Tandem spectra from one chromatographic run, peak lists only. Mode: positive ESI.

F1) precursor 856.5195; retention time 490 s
640.3066 | 1.000
581.2609 | 0.524
560.2993 | 0.524
556.3248 | 0.524
439.2026 | 0.524
425.9778 | 0.524
398.2144 | 0.524
316.1394 | 0.524
226.1104 | 0.524
136.0804 | 0.524

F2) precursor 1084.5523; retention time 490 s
1081.5588 | 1.000
1081.1938 | 1.000
1073.2196 | 0.524
1069.5446 | 0.524
1066.3346 | 0.524
1066.2015 | 0.524
938.9974 | 0.524
856.4999 | 1.000
650.4413 | 0.524
545.3130 | 0.524

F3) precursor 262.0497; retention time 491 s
244.0500 | 0.051
244.0368 | 0.051
202.9776 | 0.051
184.9616 | 1.000
166.9591 | 0.083
166.0616 | 0.040
158.9521 | 0.172
86.0960 | 0.432
71.0751 | 0.086
60.0797 | 0.040

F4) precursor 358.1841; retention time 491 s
184.0740 | 1.000
175.1201 | 0.086
124.9968 | 0.038
86.0973 | 0.076
85.0781 | 0.048
72.0797 | 0.048

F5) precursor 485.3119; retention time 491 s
370.2499 | 0.061
356.0685 | 0.049
352.2498 | 0.200
258.9097 | 0.069
227.0707 | 0.061
184.0778 | 0.122
176.9921 | 0.049
97.0256 | 1.000
85.0846 | 0.037
84.0791 | 0.061

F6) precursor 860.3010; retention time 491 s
657.2469 | 0.400
366.1487 | 0.400
366.1352 | 0.800
292.1135 | 0.600
292.0967 | 0.400
204.0923 | 1.000
186.0717 | 0.400
184.0702 | 0.400
86.0934 | 0.200
72.0832 | 0.400

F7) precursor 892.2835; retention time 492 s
892.2840 | 1.000
889.5073 | 0.033
698.3972 | 0.033
698.3749 | 0.050
484.1292 | 0.017
367.1608 | 0.033
367.1284 | 0.017
355.0619 | 0.033
184.0704 | 0.033
101.0700 | 0.017

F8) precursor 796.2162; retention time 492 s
602.3354 | 0.033
367.1365 | 0.033
184.0742 | 1.000

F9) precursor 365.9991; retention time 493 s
306.9578 | 0.264
204.0845 | 0.132
184.0723 | 0.264
168.0742 | 0.264
168.0560 | 0.264
138.0498 | 1.000
137.0856 | 0.132
126.0486 | 0.264
86.0583 | 0.132
85.0652 | 0.132

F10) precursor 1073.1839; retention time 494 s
1073.1792 | 1.000
1055.1686 | 0.085
944.1987 | 0.085
646.1378 | 0.085
566.2028 | 0.057
464.1133 | 0.057
367.1311 | 0.057
185.0726 | 0.085
184.0799 | 0.114
104.1043 | 0.057

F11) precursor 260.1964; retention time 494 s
171.1469 | 0.101
144.1066 | 0.398
100.0793 | 0.825
98.9872 | 0.050
97.0271 | 0.050
84.0780 | 1.000
72.0821 | 0.101
72.0428 | 0.101
70.0659 | 0.050
58.0634 | 0.050

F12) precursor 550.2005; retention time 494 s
367.1394 | 1.000
287.1731 | 0.046
184.0742 | 0.750
104.1073 | 0.551

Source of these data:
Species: Homo sapiens
Instrument: ABI Sciex 6600 TripleTOF
Run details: material: Cultured cells; strain: PLC/PRF/5 (PLC) hepatocellular carcinoma cell line; genotype: wild type; chromatography: HILIC; ACQUITY UPLC BEH Amide (100 x 2.1mm,1.7um)
Dataset: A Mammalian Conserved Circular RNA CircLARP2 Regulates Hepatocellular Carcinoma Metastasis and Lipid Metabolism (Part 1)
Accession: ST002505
